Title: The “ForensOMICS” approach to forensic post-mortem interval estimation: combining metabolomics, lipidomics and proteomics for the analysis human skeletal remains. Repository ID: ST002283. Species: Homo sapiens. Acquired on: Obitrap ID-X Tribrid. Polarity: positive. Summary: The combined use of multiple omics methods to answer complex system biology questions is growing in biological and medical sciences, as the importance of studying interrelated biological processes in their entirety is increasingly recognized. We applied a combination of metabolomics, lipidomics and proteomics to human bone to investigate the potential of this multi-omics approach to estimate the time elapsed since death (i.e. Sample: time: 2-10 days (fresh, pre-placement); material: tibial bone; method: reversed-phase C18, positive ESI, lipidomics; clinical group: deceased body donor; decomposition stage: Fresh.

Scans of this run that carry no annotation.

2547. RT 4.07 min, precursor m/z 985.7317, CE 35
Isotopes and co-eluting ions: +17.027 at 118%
strong (>30%): 985.7263
medium (5-30%): 275.7686 282.2410 313.7678 352.0004 421.1797 676.2480 700.3389 703.4739 725.3974 753.3539
weak (<5%): 109.1012 122.0669

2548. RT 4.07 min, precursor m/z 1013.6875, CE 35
strong (>30%): 1013.6913
medium (5-30%): 176.8410 252.7984 302.8486 331.3381 525.2819 716.2078 733.3519 837.8211 880.9622

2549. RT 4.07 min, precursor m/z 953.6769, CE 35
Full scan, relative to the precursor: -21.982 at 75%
strong (>30%): 953.6704
medium (5-30%): 104.9416 136.0631 161.1635 173.1320 225.9574 255.8557 284.0460 312.3047 832.0123

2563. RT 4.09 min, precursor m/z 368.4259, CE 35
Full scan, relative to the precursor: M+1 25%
strong (>30%): 368.4256
weak (<5%): 71.0853 173.4568 173.4662

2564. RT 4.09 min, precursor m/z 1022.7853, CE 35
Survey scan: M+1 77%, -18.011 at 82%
strong (>30%): 115.9387 151.9063 158.9254 161.2037 241.2097 286.2453 294.8699 333.1651 857.5229 859.1286

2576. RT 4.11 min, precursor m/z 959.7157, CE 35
strong (>30%): 959.7099
medium (5-30%): 180.1647 285.8265 381.3211 461.8822 821.2183

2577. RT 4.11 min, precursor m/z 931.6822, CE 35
strong (>30%): 931.6799
medium (5-30%): 121.1162 154.0210 171.1842 224.7500 295.7437 619.4547 879.0058

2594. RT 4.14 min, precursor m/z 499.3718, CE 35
strong (>30%): 89.0595 109.1015 112.0330 239.8599 239.8763 294.8782

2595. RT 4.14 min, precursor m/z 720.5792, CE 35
strong (>30%): 133.0866 134.9215 142.0550 143.9288 161.9135 162.0721 179.8900 184.0741 211.1105 710.7066 712.9882

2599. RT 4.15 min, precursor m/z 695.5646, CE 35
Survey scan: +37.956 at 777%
strong (>30%): 87.0440 89.0595 133.0859 177.1123 632.4951
medium (5-30%): 128.9296 469.9845

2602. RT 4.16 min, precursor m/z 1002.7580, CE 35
strong (>30%): 111.8936 131.1026 141.9838 258.9202 280.3110 404.6872 682.3581 794.5797 848.8406

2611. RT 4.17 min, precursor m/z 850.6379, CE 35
strong (>30%): 109.1015 121.1009 170.2121 181.9900 183.2218 444.4146

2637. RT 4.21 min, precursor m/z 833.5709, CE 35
strong (>30%): 124.8495 133.0853 136.0845 168.9015 207.8862 257.9591 270.9042 353.2177 561.4842 569.8991 582.0476 793.1213 816.6119

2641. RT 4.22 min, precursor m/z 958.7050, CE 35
strong (>30%): 958.7021
medium (5-30%): 99.8742 168.2202 193.0663 210.9398 212.1325 253.7250 379.3307 401.8019 475.1939

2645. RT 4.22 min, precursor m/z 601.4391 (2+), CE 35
strong (>30%): 603.4584
medium (5-30%): 147.3594 173.4610

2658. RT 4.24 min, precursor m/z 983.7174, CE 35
strong (>30%): 104.8821 105.9274 109.1008 132.1623 143.0457 146.8680 331.2910 408.1814 415.8858 561.5353 635.0093 738.0884 920.1180

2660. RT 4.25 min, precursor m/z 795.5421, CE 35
strong (>30%): 795.5416
medium (5-30%): 179.9511 277.8481 302.0518 527.9478 634.6184 676.9840
weak (<5%): 87.9146 100.1180 103.0226 109.1009 124.8419 186.0553

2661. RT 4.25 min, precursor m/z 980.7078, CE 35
strong (>30%): 105.9704 128.9066 133.0859 185.1251 222.7894 277.1905 370.6914 473.1462 545.3812 593.3687 615.4958 653.1069 884.7150

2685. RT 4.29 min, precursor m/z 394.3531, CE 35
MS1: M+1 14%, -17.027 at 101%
strong (>30%): 86.1002 102.0075 105.9693 152.9468 162.7969 168.1338 230.0297 341.2222

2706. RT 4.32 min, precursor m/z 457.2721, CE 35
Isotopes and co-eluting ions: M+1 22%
strong (>30%): 457.2736
medium (5-30%): 68.9538 82.0651 115.8613 173.8314 230.1573

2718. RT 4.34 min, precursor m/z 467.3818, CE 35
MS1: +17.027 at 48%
strong (>30%): 71.0853 72.0887 85.1010 89.1138 133.0855 151.0276 270.7830 351.3013 373.1837 422.3562 467.3761

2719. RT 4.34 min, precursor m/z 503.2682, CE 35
strong (>30%): 251.0466 349.1323 367.1439 503.2670
medium (5-30%): 69.9080 82.9678 87.8705 192.0921 197.0113 219.1261 305.1423 323.1520 391.2042

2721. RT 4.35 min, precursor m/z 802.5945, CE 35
strong (>30%): 184.0732
medium (5-30%): 124.9996 784.5863 802.5886

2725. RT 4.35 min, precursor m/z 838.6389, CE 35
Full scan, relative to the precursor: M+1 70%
strong (>30%): 93.0696 95.0853 109.1011 121.1009 144.1376 188.8382 227.1276 279.2313 372.7947 395.9941 470.1195 477.3553 507.3672 509.3835 521.3474 589.4820 615.4982 727.9159 785.5901 803.6008
medium (5-30%): 97.1009

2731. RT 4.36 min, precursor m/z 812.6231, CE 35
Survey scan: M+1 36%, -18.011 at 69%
strong (>30%): 180.8484 184.0731 227.1276 263.0331 277.2157 281.1110 295.2259 313.2733 330.0988 481.3512 483.3684 521.3467 547.4719 551.4155 589.4814 759.5718
medium (5-30%): 107.0850 167.9858

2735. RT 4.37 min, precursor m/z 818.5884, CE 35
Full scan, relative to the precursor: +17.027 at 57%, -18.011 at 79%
strong (>30%): 184.0731
medium (5-30%): 124.9996 784.5864 818.5861

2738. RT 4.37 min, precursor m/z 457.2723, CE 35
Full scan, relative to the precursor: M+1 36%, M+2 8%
strong (>30%): 457.2735
medium (5-30%): 190.0955

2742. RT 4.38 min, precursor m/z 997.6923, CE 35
strong (>30%): 997.6999
medium (5-30%): 105.9601 412.1863 634.0361
weak (<5%): 122.0494

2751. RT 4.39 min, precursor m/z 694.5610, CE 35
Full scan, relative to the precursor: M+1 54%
strong (>30%): 87.8991 103.9508 191.9492 196.0456 264.2765 293.2111 507.0752 631.4916

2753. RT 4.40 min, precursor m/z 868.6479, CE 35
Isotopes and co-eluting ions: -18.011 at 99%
strong (>30%): 95.0853 109.1009 134.0122 140.0623 150.0466 217.1154 219.9705 227.1273 242.7708 277.2153 319.2961 326.7752 340.1505 344.2135 399.6829 573.4860 577.3766
